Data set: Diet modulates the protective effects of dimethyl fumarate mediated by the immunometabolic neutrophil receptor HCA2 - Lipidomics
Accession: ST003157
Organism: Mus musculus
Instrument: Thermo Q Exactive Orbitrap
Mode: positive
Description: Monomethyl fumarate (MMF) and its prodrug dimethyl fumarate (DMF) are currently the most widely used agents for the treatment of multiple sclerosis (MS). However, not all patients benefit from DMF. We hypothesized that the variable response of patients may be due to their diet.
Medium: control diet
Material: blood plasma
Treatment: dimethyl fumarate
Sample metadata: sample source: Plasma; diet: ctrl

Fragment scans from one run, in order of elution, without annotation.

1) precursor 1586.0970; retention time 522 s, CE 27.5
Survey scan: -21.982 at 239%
[184.0734]=999
[671.5049]=826
[146.9825]=735
[571.4717]=513
[645.4882]=373
[795.4996]=334
[882.5220]=248
[198.0878]=210
[754.5378]=210
[605.0688]=182
[311.1015]=172
[431.9968]=163
[321.4431]=157
[413.0491]=152

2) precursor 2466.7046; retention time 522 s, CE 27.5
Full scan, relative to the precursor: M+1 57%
[645.4900]=999
[2165.9856]=704
[779.3118]=654
[671.5015]=614
[1533.2235]=566
[507.1599]=509
[420.4212]=412
[306.1626]=410
[256.6302]=347
[206.2783]=300

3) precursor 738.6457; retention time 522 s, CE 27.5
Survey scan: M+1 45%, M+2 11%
[184.0740]=999

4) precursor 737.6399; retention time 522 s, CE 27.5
[184.0740]=999

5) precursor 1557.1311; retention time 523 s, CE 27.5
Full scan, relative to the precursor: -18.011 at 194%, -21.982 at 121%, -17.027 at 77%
[542.4905]=999
[666.4853]=716
[184.0733]=623
[577.5647]=619
[671.5068]=595
[795.4958]=541
[667.4949]=518
[701.5560]=471
[672.5095]=437
[543.4961]=400
[645.4898]=344
[146.9818]=341
[1085.6923]=261
[568.5117]=241

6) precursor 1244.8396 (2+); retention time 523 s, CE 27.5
[645.4865]=999
[769.4846]=515
[671.5046]=512
[828.5622]=418
[795.4940]=317
[701.5522]=288
[646.4899]=264
[672.5049]=249
[577.5661]=243
[854.5717]=235
[770.4889]=130
[796.4984]=128
[829.5582]=121
[760.6293]=101

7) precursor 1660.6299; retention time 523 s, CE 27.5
[671.5031]=999
[645.4871]=872
[795.4950]=347
[769.4796]=340
[146.9823]=319
[854.5698]=169
[828.5585]=167
[623.5072]=111
[646.4882]=109
[672.5090]=84
[649.5223]=84
[198.0893]=77
[701.5584]=73
[577.5667]=70

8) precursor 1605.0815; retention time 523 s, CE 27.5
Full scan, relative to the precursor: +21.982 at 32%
[184.0738]=999
[645.4888]=161
[737.5569]=95
[1164.7141]=89
[1084.2252]=86
[1203.4752]=85
[765.7182]=83
[577.5695]=83
[828.5640]=74
[146.9825]=73
[681.0657]=70
[489.2488]=68
[185.0773]=66
[234.5728]=55

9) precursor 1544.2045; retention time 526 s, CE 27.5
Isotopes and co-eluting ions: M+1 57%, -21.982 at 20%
[184.0741]=999
[577.5673]=147
[578.5713]=120
[701.5583]=120
[622.4932]=107
[702.5661]=104
[621.4937]=79
[146.9819]=70
[746.4860]=55
[623.5049]=52
[761.6279]=50
[198.0892]=49
[760.6371]=47

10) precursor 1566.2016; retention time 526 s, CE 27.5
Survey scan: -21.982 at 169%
[184.0741]=999
[185.0776]=110

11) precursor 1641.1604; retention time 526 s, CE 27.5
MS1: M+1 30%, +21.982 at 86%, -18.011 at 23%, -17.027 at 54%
[184.0739]=999
[621.4859]=108
[185.0770]=94
[622.4952]=50
[671.5056]=50

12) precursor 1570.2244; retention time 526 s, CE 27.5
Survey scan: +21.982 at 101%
[184.0739]=999
[621.4920]=78
[185.0774]=65
[146.9822]=50
[622.4932]=49
[1227.2301]=41

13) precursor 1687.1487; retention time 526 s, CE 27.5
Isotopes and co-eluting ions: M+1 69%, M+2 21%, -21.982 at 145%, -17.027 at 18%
[671.5052]=999
[621.4901]=675
[146.9815]=523
[599.6832]=430
[622.4899]=427
[324.3807]=422
[347.3578]=383
[133.3027]=346
[193.4963]=340
[182.4690]=274
[124.7214]=241
[126.8152]=221

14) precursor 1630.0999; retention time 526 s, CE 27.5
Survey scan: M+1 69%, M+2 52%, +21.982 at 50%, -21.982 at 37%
[184.0738]=999
[621.4848]=892
[622.4924]=471
[745.4786]=393
[146.9820]=316
[1256.2083]=216
[1474.7003]=194
[375.9017]=180
[450.0573]=175
[488.6121]=175
[513.5438]=164
[605.8019]=162
[494.0573]=150
[369.0079]=146

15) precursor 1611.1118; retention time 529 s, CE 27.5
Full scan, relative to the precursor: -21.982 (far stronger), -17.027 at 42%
[621.4890]=999
[184.0733]=520
[645.4899]=510
[146.9814]=378
[745.4842]=290
[622.4871]=282
[979.0779]=242
[1096.6180]=239
[507.8077]=198
[459.0835]=196
[216.3570]=171
[150.1747]=125
[136.1217]=121

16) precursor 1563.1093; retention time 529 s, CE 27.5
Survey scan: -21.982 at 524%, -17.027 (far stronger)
[184.0740]=999

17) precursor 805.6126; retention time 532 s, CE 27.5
[622.4913]=999
[146.9823]=942
[86.0967]=440
[184.0740]=331
[621.4874]=151
[746.4851]=138
[600.5084]=105
[313.2747]=68
[87.1001]=55
[314.2786]=43
[147.9856]=43

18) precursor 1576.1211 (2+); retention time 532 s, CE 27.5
[621.4874]=999
[804.5539]=709
[745.4802]=556
[622.4907]=440
[805.5585]=327
[782.5725]=309
[746.4859]=253
[526.3315]=165
[783.5780]=145
[599.5043]=82
[478.3321]=72
[1576.1094]=60
[623.4975]=48
[313.2750]=47

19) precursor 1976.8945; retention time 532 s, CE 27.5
[621.4875]=999
[745.4794]=411
[804.5547]=406
[184.0741]=219
[198.0897]=146
[146.9821]=125
[622.4922]=105
[599.5104]=87
[526.3333]=84
[478.3315]=52
[802.0509]=52
[313.2765]=50
[746.4888]=50

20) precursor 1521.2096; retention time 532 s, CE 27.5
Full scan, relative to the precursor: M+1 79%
[184.0740]=999

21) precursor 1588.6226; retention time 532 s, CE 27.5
[184.0740]=999
[622.4910]=158
[621.4872]=136
[623.4944]=65
[146.9823]=56
[746.4855]=47
[745.4755]=42

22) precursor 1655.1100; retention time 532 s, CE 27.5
[184.0740]=999
[1220.5638]=88
[313.2680]=75
[701.6354]=72
[318.3049]=66
[548.5555]=58
[204.6226]=52
[240.2308]=51
[165.6263]=49
[226.4344]=48
[202.8559]=48
[132.5978]=46

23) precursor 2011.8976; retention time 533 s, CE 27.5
[184.0734]=999
[621.4890]=949
[804.5531]=749
[745.4872]=667
[362.2832]=278
[769.8750]=275
[216.8114]=206
[146.9829]=173

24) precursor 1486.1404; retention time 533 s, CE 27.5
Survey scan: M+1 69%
[184.0738]=999
[185.0773]=63
[273.1630]=47
[538.0556]=47
[135.9638]=42

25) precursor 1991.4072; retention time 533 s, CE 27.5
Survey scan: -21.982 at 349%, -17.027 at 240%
[621.4871]=999
[622.4896]=423
[745.4841]=337
[804.5538]=268
[184.0743]=258
[146.9823]=202
[647.5052]=200
[805.5615]=148
[746.4880]=142
[623.4966]=104
[771.4951]=97
[198.0898]=55
[648.5071]=52
[313.2773]=50

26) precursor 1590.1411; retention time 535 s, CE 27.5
[184.0740]=999

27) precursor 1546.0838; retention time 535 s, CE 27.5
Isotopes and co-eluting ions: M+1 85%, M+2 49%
[184.0740]=999
[621.4870]=65
[782.5714]=45

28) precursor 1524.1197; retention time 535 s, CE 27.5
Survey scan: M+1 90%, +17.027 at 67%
[184.0739]=999

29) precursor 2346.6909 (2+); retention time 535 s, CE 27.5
[782.5727]=999
[783.5750]=240
[1564.1317]=206
[1565.1389]=114
[804.5591]=57
[805.5591]=46
[796.5931]=46
[621.4928]=44

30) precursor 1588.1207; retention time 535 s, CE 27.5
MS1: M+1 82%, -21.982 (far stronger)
[184.0739]=999
[621.4869]=283
[622.4902]=239
[146.9822]=116
[746.4831]=95
[745.4805]=88
[623.4935]=80
[804.5556]=62
[805.5566]=60
[806.5632]=52

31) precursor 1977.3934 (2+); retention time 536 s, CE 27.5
[621.4872]=999
[804.5536]=879
[745.4816]=592
[622.4898]=185
[805.5555]=171
[746.4814]=117
[599.5086]=86
[1586.0966]=82
[796.5835]=41

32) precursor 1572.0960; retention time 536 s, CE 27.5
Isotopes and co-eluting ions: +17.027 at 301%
[184.0739]=999
[185.0775]=52

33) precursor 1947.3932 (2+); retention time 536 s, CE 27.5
[782.5726]=999
[804.5554]=768
[621.4880]=698
[745.4793]=558
[783.5736]=421
[805.5597]=399
[746.4850]=224
[1924.8700]=170
[622.4943]=167
[1778.8452]=151
[1580.8892]=139
[499.3951]=116
[460.9096]=108
[699.3157]=104

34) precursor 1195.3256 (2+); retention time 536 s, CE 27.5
[621.4877]=999
[804.5536]=441
[745.4792]=411
[599.5076]=84
[622.4897]=69
[621.5875]=55
[508.0200]=52
[805.5561]=49
[507.9515]=42
[710.6885]=41

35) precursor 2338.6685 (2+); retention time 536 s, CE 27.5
[782.5742]=999
[804.5532]=815
[621.4868]=672
[745.4814]=506
[783.5781]=497
[805.5574]=447
[622.4924]=262
[1565.1041]=251
[746.4858]=214
[1564.1664]=195
[2398.2271]=183
[1836.2781]=169
[2992.4548]=169
[784.5869]=158

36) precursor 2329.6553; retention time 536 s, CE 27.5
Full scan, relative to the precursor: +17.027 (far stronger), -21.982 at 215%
[184.0739]=999
[621.4895]=200
[745.4841]=133
[804.5583]=100
[622.4865]=86
[185.0770]=73
[746.4869]=67
[782.5766]=61
[805.5636]=44

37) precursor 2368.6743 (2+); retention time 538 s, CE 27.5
[804.5541]=999
[621.4869]=889
[745.4816]=655
[805.5562]=231
[622.4919]=199
[746.4827]=184
[599.5015]=51
[1586.1194]=49
[1587.1078]=48
[782.5720]=48

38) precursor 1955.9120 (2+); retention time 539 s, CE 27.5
[782.5741]=999
[783.5768]=364
[1564.1266]=177
[621.4880]=167
[804.5528]=152
[745.4800]=121
[1565.1311]=107
[3746.9783]=82
[746.4836]=73
[622.4933]=73
[805.5562]=72
[658.8243]=67
[496.3426]=63
[278.3259]=42

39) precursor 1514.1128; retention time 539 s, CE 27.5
[184.0739]=999

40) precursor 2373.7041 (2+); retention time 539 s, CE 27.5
[782.5731]=999
[621.4865]=771
[804.5527]=693
[783.5736]=539
[745.4824]=525
[622.4910]=452
[808.5898]=434
[805.5598]=310
[809.5928]=268
[647.5050]=182
[830.5723]=174
[746.4893]=170
[1591.1376]=149
[623.4951]=139

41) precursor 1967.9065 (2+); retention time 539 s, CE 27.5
[621.4880]=999
[804.5526]=980
[782.5750]=718
[745.4805]=658
[805.5560]=646
[622.4891]=456
[746.4854]=366
[783.5825]=175
[806.5648]=138
[623.4971]=108
[599.5062]=103
[780.5621]=92
[808.5838]=87
[1564.1415]=87

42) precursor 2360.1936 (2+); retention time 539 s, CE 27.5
[804.5543]=999
[782.5736]=748
[621.4874]=559
[745.4821]=508
[783.5748]=450
[805.5536]=442
[622.4913]=361
[746.4810]=339
[808.5933]=233
[1564.1350]=204
[647.5072]=155
[1565.1396]=148
[784.5715]=144
[809.6014]=144

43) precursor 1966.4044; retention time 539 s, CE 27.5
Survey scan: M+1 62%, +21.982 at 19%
[184.0739]=999
[621.4872]=729
[804.5558]=302
[745.4793]=257
[622.4937]=234
[146.9816]=130
[805.5582]=129
[746.4899]=82
[198.0897]=70
[782.5732]=66
[721.4838]=57
[597.4852]=46
[599.5094]=41

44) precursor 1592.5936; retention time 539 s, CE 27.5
[184.0739]=999
[185.0773]=112

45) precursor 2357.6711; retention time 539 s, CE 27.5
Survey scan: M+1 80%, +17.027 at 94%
[184.0739]=999
[621.4881]=753
[804.5559]=384
[745.4809]=332
[622.4908]=309
[805.5568]=153
[647.5056]=119
[746.4851]=119
[597.4896]=90
[198.0892]=82
[510.6328]=66
[599.5045]=64
[623.4932]=62
[721.4850]=60

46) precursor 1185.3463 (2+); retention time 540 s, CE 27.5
[184.0742]=999
[621.4928]=533
[622.4909]=344
[1894.8777]=274
[410.6528]=179
[226.4045]=162
[260.8390]=158
[318.4929]=152
[325.5482]=152
[258.8863]=148

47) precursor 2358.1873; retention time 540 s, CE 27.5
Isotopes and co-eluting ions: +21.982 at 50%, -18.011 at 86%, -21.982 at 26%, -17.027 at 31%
[184.0739]=999
[621.4874]=907
[622.4916]=365
[745.4831]=357
[804.5535]=332
[805.5573]=197
[746.4869]=160
[198.0901]=135
[647.5079]=132
[597.4858]=99
[780.5649]=93
[575.5085]=77
[599.5055]=75
[1862.0942]=66

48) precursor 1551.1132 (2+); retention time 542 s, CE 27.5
[780.5542]=999
[597.4862]=793
[721.4817]=646
[621.4845]=527
[598.4934]=322
[781.5623]=301
[745.4850]=255
[804.5562]=250
[722.4835]=218
[575.5084]=189
[622.4925]=134
[894.7562]=90
[1502.0953]=87
[418.3033]=68

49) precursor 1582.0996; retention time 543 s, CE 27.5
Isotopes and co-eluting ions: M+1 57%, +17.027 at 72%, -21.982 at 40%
[184.0742]=999
[982.4014]=110
[762.5848]=99
[772.5651]=99
[688.5141]=91
[522.1754]=85
[426.9512]=84
[278.0097]=83
[286.1940]=77
[123.7600]=56
[127.7314]=54
[147.9553]=54
[161.0761]=53

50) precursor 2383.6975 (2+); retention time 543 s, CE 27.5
[597.4859]=999
[3888.4199]=784
[3516.3694]=743
[4074.7273]=722
[1744.4396]=665
[780.5491]=655
[682.3347]=588
[553.3916]=548
[421.8328]=538
[439.9489]=524

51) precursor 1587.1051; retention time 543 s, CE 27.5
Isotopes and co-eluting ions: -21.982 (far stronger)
[184.0738]=999
[621.4896]=593
[597.4880]=360
[622.4922]=356
[146.9818]=348
[948.2294]=340
[476.7569]=282
[564.1615]=277
[354.6140]=266
[362.3945]=257
[289.2939]=229
[210.5795]=215
[192.1031]=191
[141.0803]=176

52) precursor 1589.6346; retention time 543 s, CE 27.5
[184.0739]=999
[647.5034]=102
[146.9822]=83
[597.4874]=66
[648.5073]=57

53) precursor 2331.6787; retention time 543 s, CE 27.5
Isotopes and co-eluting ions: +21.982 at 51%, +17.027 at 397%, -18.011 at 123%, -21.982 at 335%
[184.0741]=999
[597.4873]=161
[780.5555]=152
[198.0890]=134
[502.3349]=122
[478.3322]=104
[721.4796]=103
[598.4915]=101
[778.0576]=89
[1882.1700]=87
[1000.3983]=81
[621.4856]=77
[1516.8518]=75
[746.4995]=74

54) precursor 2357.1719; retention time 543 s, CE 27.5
[184.0740]=999
[597.4965]=241
[764.4237]=216
[628.8525]=211
[711.4836]=209

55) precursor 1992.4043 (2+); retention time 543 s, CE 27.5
[880.4484]=999
[427.0979]=811
[370.5874]=792
[382.4795]=713
[416.3080]=704
[357.7297]=662
[273.7897]=659
[291.7375]=632

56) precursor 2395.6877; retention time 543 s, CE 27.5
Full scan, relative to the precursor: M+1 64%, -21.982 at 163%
[1228.9497]=999
[184.0737]=875
[869.1524]=838
[718.6500]=796
[1512.1483]=758
[539.0868]=747
[496.7790]=692
[377.2452]=681
[382.2169]=629
[274.1938]=607

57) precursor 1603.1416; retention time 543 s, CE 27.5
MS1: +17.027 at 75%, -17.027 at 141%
[184.0739]=999
[1392.0297]=189
[435.4455]=163
[514.2511]=147
[184.0873]=143
[372.4886]=137
[201.0732]=119
[138.4564]=108
[193.8655]=102
[148.0283]=101
[135.0033]=88
[115.0960]=82

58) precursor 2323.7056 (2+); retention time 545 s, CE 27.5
[780.5550]=999
[781.5547]=693
[597.4866]=590
[721.4788]=543
[598.4915]=432
[758.5720]=381
[722.4858]=329
[782.5641]=313
[575.5070]=168
[830.5737]=168
[647.5024]=160
[599.4921]=126
[759.5755]=120
[648.5071]=108

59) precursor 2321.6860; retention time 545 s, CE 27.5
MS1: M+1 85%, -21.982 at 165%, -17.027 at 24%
[597.4882]=999
[780.5546]=780
[184.0740]=680
[721.4805]=597
[598.4924]=289
[575.5065]=252
[781.5556]=248
[722.4782]=239
[621.4873]=236
[647.5074]=218
[198.0893]=167
[830.5778]=130
[771.5029]=80
[648.5110]=72

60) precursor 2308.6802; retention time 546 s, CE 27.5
[184.0739]=999
[597.4869]=827
[780.5542]=726
[721.4792]=506
[621.4840]=188
[575.5032]=187
[781.5627]=180
[722.4844]=164
[198.0892]=162
[598.4947]=139
[804.5539]=117
[745.4835]=112
[758.5753]=96
[723.4897]=58
